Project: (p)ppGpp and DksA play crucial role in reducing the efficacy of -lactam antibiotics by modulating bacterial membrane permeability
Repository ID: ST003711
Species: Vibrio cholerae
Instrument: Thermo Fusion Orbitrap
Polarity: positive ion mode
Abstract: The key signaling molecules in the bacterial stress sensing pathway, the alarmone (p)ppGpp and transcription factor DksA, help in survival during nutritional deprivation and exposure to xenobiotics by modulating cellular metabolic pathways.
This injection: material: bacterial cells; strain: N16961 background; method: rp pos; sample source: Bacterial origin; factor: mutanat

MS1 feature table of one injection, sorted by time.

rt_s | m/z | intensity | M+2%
591 | 553.241 | 2.0e4 | -
591 | 320.082 | 9.6e3 | -
591 | 225.184 | 8.8e3 | -
591 | 103.978 | 8.3e3 | -
593 | 253.141 | 2.2e4 | -
593 | 806.418 | 1.5e4 | -
593 | 531.259 | 1.2e4 | -
593 | 223.206 | 1.1e4 | -
593 | 800.475 | 8.8e3 | -
594 | 695.486 | 3.0e4 | -
594 | 284.228 | 3.0e4 | -
594 | 386.226 | 2.4e4 | -
594 | 766.469 | 2.2e4 | -
594 | 337.075 | 2.0e4 | -
594 | 623.536 | 2.0e4 | -
594 | 134.959 | 1.9e4 | -
594 | 791.481 | 1.6e4 | -
594 | 307.191 | 1.4e4 | -
594 | 735.474 | 1.3e4 | -
594 | 283.188 | 1.2e4 | -
594 | 763.450 | 1.2e4 | -
594 | 395.313 | 1.1e4 | -
594 | 129.091 | 9.0e3 | -
594 | 902.516 | 7.4e3 | -
596 | 715.452 | 2.8e4 | -
596 | 712.512 | 2.0e4 | -
596 | 693.470 | 1.6e4 | -
596 | 465.261 | 1.6e4 | -
596 | 816.447 | 1.3e4 | -
596 | 256.160 | 1.3e4 | -
596 | 760.452 | 1.2e4 | -
596 | 595.920 | 1.1e4 | -
596 | 289.180 | 7.9e3 | -
596 | 371.709 | 7.2e3 | -
598 | 209.154 | 2.9e4 | -
598 | 921.508 | 2.7e4 | -
598 | 289.141 | 2.5e4 | -
598 | 635.448 | 2.3e4 | -
598 | 335.219 | 1.6e4 | -
598 | 191.179 | 1.0e4 | -
600 | 291.196 | 3.4e4 | -
600 | 775.421 | 2.4e4 | -
600 | 247.170 | 1.9e4 | -
600 | 325.271 | 1.6e4 | -
600 | 349.181 | 1.1e4 | -
600 | 507.269 | 1.1e4 | -
600 | 282.279 | 9.6e3 | -
600 | 365.106 | 9.4e3 | -
602 | 221.117 | 3.4e4 | -
602 | 213.185 | 2.8e4 | -
602 | 376.306 | 2.1e4 | -
603 | 454.293 | 3.5e4 | -
603 | 759.447 | 2.9e4 | -
603 | 734.471 | 2.4e4 | -
603 | 772.519 | 2.3e4 | -
603 | 735.496 | 1.5e4 | -
603 | 425.288 | 1.2e4 | -
603 | 273.185 | 1.1e4 | -
603 | 732.455 | 1.1e4 | -
603 | 746.493 | 1.0e4 | -
603 | 576.385 | 1.0e4 | -
603 | 155.030 | 8.1e3 | -
605 | 272.258 | 3.6e4 | -
605 | 678.507 | 3.2e4 | -
605 | 275.201 | 2.9e4 | -
605 | 573.907 | 2.2e4 | -
605 | 339.250 | 1.5e4 | -
605 | 312.197 | 1.5e4 | -
605 | 321.206 | 1.3e4 | -
605 | 737.985 | 1.2e4 | -
605 | 201.127 | 1.0e4 | -
605 | 343.188 | 1.0e4 | -
605 | 351.091 | 9.7e3 | -
607 | 237.185 | 3.6e4 | -
607 | 233.154 | 3.1e4 | -
607 | 279.232 | 2.8e4 | -
607 | 728.484 | 2.6e4 | -
607 | 269.212 | 2.6e4 | -
607 | 551.894 | 1.7e4 | -
607 | 303.196 | 1.3e4 | -
609 | 320.292 | 2.6e4 | -
609 | 259.190 | 2.5e4 | -
609 | 794.518 | 1.6e4 | -
609 | 355.734 | 1.2e4 | -
609 | 251.201 | 1.1e4 | -
609 | 392.288 | 9.9e3 | -
609 | 74.060 | 9.6e3 | -
609 | 313.199 | 9.6e3 | -
609 | 304.230 | 9.4e3 | -
609 | 205.195 | 7.9e3 | -
610 | 356.352 | 2.5e4 | -
610 | 272.204 | 1.8e4 | -
610 | 537.246 | 1.7e4 | -
610 | 722.488 | 1.0e4 | -
610 | 549.416 | 1.0e4 | -
610 | 154.965 | 8.3e3 | -
612 | 529.881 | 2.4e4 | -
612 | 434.361 | 1.4e4 | -
612 | 679.510 | 1.4e4 | -
612 | 261.185 | 1.4e4 | -
